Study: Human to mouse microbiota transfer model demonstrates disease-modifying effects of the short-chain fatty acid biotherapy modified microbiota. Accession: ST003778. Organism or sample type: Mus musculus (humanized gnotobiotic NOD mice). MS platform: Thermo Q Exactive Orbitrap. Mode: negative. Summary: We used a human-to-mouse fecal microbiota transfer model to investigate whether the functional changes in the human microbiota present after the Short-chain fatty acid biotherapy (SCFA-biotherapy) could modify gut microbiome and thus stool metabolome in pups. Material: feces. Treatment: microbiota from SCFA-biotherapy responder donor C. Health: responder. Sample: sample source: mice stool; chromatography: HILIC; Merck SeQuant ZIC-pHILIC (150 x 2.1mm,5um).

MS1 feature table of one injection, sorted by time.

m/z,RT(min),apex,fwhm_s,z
167.0347,10.01,1.6e6,16,1
261.0613,10.01,4.4e5,27,-
412.0546,10.01,3.7e5,9,-
344.1822,10.01,3.5e5,32,-
171.0410,10.01,3.2e5,19,-
204.9810,10.01,3.1e5,14,-
205.0504,10.01,3.0e5,7,-
265.1190,10.02,3.0e6,11,1
193.0504,10.02,2.1e6,24,-
275.1016,10.02,1.2e6,17,-
146.0457,10.02,1.1e6,29,-
284.0772,10.02,5.7e5,78,-
327.1174,10.02,4.9e5,16,-
355.1981,10.02,4.1e5,48,-
412.1710,10.02,4.0e5,15,-
114.0195,10.02,3.8e5,14,-
298.0926,10.02,3.4e5,49,-
456.1174,10.02,3.3e5,9,-
228.9785,10.04,2.0e6,15,-
198.0770,10.04,1.4e6,23,-
431.1193,10.04,1.2e6,17,1
248.1136,10.04,1.2e6,23,-
100.0529,10.04,6.1e5,43,-
207.0130,10.04,4.6e5,7,-
245.0777,10.04,4.6e5,21,-
379.1507,10.04,4.3e5,22,-
370.1134,10.04,4.1e5,11,-
149.0454,10.04,3.6e5,22,-
209.9958,10.04,3.4e5,15,-
247.0278,10.04,3.0e5,16,-
201.1131,10.05,2.7e6,59,-
174.0406,10.05,2.0e6,18,-
171.0298,10.05,4.1e5,26,-
399.1877,10.05,3.5e5,24,-
351.1194,10.05,2.9e5,20,-
119.0347,10.05,2.9e5,4,-
451.1929,10.07,7.1e5,14,-
193.5521,10.07,6.6e5,15,-
270.0611,10.07,5.2e5,20,-
659.3312,10.07,4.6e5,18,-
202.0413,10.08,9.0e5,5,-
496.1207,10.08,5.0e5,15,-
390.1308,10.08,4.8e5,52,-
180.0665,10.08,4.6e5,75,-
396.1517,10.08,4.3e5,44,-
222.0994,10.08,3.7e5,26,-
297.0609,10.08,3.3e5,12,-
122.0611,10.08,2.9e5,10,-
173.5397,10.10,1.3e6,22,-
410.0753,10.10,1.1e6,11,-
231.0871,10.10,3.6e5,35,-
268.9711,10.10,3.5e5,17,-
282.1083,10.10,2.9e5,5,-
348.0870,10.12,4.7e5,20,-
279.0962,10.12,4.1e5,25,-
357.1293,10.12,3.8e5,6,-
424.2080,10.12,3.1e5,16,-
201.0513,10.13,1.2e6,18,-
149.0718,10.13,9.8e5,15,-
378.1298,10.13,7.0e5,29,-
237.1242,10.13,3.1e5,38,-
153.0226,10.15,4.3e5,15,-
347.1241,10.15,4.2e5,28,-
432.0569,10.15,3.3e5,8,-
406.1322,10.15,3.3e5,13,-
488.1886,10.15,3.2e5,7,-
244.0824,10.16,2.4e6,48,-
257.1140,10.16,6.5e5,26,-
193.0722,10.16,6.5e5,21,-
460.1930,10.16,4.6e5,18,-
189.0961,10.16,3.4e5,45,-
347.1450,10.16,3.0e5,20,-
495.1183,10.18,1.5e6,21,-
158.0457,10.18,9.8e5,35,-
112.0515,10.18,7.5e5,16,-
273.0380,10.18,7.3e5,16,-
219.0133,10.18,4.3e5,14,-
136.0283,10.18,3.3e5,15,-
327.1319,10.19,1.0e6,19,-
331.1041,10.19,6.1e5,30,-
197.0054,10.19,5.5e5,13,-
202.1146,10.19,4.7e5,34,-
266.0662,10.19,3.7e5,22,-
294.0984,10.19,3.4e5,7,-
87.0450,10.19,2.9e5,33,-
343.1155,10.21,4.8e5,19,-
394.1341,10.21,3.9e5,19,-
535.1563,10.21,3.5e5,7,-
326.0867,10.21,3.1e5,6,-
181.0503,10.22,1.5e6,17,-
141.0191,10.22,8.8e5,13,-
230.0666,10.22,8.1e5,34,-
429.1610,10.22,6.9e5,20,-
384.0760,10.22,5.7e5,23,-
360.0914,10.22,5.0e5,18,-
326.1241,10.22,4.2e5,19,-
286.1052,10.22,4.2e5,21,-
223.0819,10.22,3.4e5,9,-
563.1394,10.24,1.2e6,33,-
292.1039,10.24,9.7e5,42,-
385.0920,10.24,7.6e5,17,-
303.1567,10.24,5.0e5,13,-
305.1160,10.24,4.8e5,19,-
350.1345,10.24,3.7e5,16,-
228.0987,10.25,2.1e6,35,-
248.0656,10.25,1.7e6,15,-
438.1608,10.25,7.6e5,32,-
306.0979,10.25,5.9e5,24,-
292.0820,10.25,5.3e5,35,-
280.0841,10.25,5.2e5,21,-
87.0084,10.25,4.4e5,6,-
235.0820,10.27,1.9e6,49,-
196.0724,10.27,1.8e6,23,-
339.1313,10.27,4.7e5,15,-
508.1656,10.27,3.7e5,31,-
237.0407,10.27,3.2e5,21,-
173.0103,10.27,3.2e5,13,-
259.0819,10.28,2.8e6,28,1
249.0613,10.28,2.6e6,18,-
220.0724,10.28,1.2e6,22,-
147.0661,10.28,6.2e5,10,-
135.0661,10.28,4.9e5,32,-
159.0660,10.28,4.7e5,28,-
325.1401,10.28,3.8e5,61,-
149.0816,10.28,3.8e5,22,-
222.0768,10.28,3.5e5,8,-
567.2024,10.28,3.1e5,10,-
495.1814,10.28,2.9e5,10,-
247.0931,10.30,2.6e6,35,-
539.1396,10.30,1.3e6,15,1
282.1211,10.30,1.2e6,11,-
270.0735,10.30,1.0e6,14,-
414.1407,10.30,6.7e5,23,-
154.0143,10.30,6.5e5,15,-
310.0652,10.30,5.6e5,15,-
329.1347,10.30,5.0e5,29,-
281.0662,10.30,4.7e5,19,-
453.1723,10.30,4.5e5,14,-
267.0177,10.30,4.4e5,37,-
290.1243,10.30,4.1e5,52,-
475.1545,10.30,3.9e5,8,-
241.1203,10.30,3.1e5,7,-
342.1490,10.30,3.0e5,21,-
161.0522,10.30,3.0e5,13,-
237.0979,10.31,1.3e6,42,-
172.0246,10.31,1.0e6,15,-
288.0560,10.31,7.4e5,22,-
202.1474,10.31,3.8e5,8,-
156.9430,10.31,3.7e5,6,-
237.1244,10.31,3.3e5,15,-
355.1256,10.31,3.0e5,6,-
450.1717,10.31,2.9e5,8,-
176.0466,10.33,7.9e5,14,-
532.1806,10.33,4.3e5,6,-
242.1023,10.33,3.9e5,46,-
293.0873,10.33,3.8e5,15,-
344.1468,10.33,3.4e5,14,-
323.1251,10.33,3.1e5,22,-
282.0969,10.33,3.0e5,16,-
195.0662,10.34,1.1e6,15,-
151.0399,10.34,1.1e6,16,-
399.1503,10.34,6.2e5,42,-
155.0823,10.34,4.4e5,13,-
564.1422,10.34,4.2e5,36,-
231.1235,10.34,4.0e5,13,-
384.5784,10.34,3.0e5,10,-
213.0772,10.34,2.9e5,13,-
239.0670,10.36,1.6e6,13,-
384.1152,10.36,5.2e5,10,-
213.0074,10.36,4.6e5,14,-
210.0882,10.36,4.3e5,13,-
571.1358,10.36,4.3e5,19,-
323.1190,10.36,2.9e5,15,-
159.0297,10.37,1.7e6,29,-
201.0404,10.37,1.7e6,28,-
127.0399,10.37,1.4e6,43,-
294.0841,10.37,4.8e5,18,-
253.1307,10.37,4.0e5,25,-
171.0658,10.37,3.4e5,17,-
215.0756,10.37,3.0e5,14,-
202.0407,10.39,2.8e6,12,-
256.0936,10.39,1.9e6,29,-
417.1508,10.39,9.7e5,15,-
284.0441,10.39,9.3e5,17,-
307.1298,10.39,7.8e5,15,-
265.0679,10.39,5.8e5,29,-
153.0390,10.39,5.7e5,17,-
285.1089,10.40,2.7e6,23,-
143.0348,10.40,2.5e6,24,-
297.1089,10.40,1.7e6,23,-
570.1348,10.40,1.6e6,23,-
307.0846,10.40,9.4e5,22,-
246.0875,10.40,6.8e5,13,-
321.1087,10.40,5.0e5,13,-
316.1510,10.40,4.0e5,40,-
150.0172,10.40,3.8e5,5,-
390.1651,10.40,3.2e5,10,-
270.0977,10.42,2.9e6,23,-
317.1358,10.42,2.6e6,32,-
181.0366,10.42,2.6e6,16,-
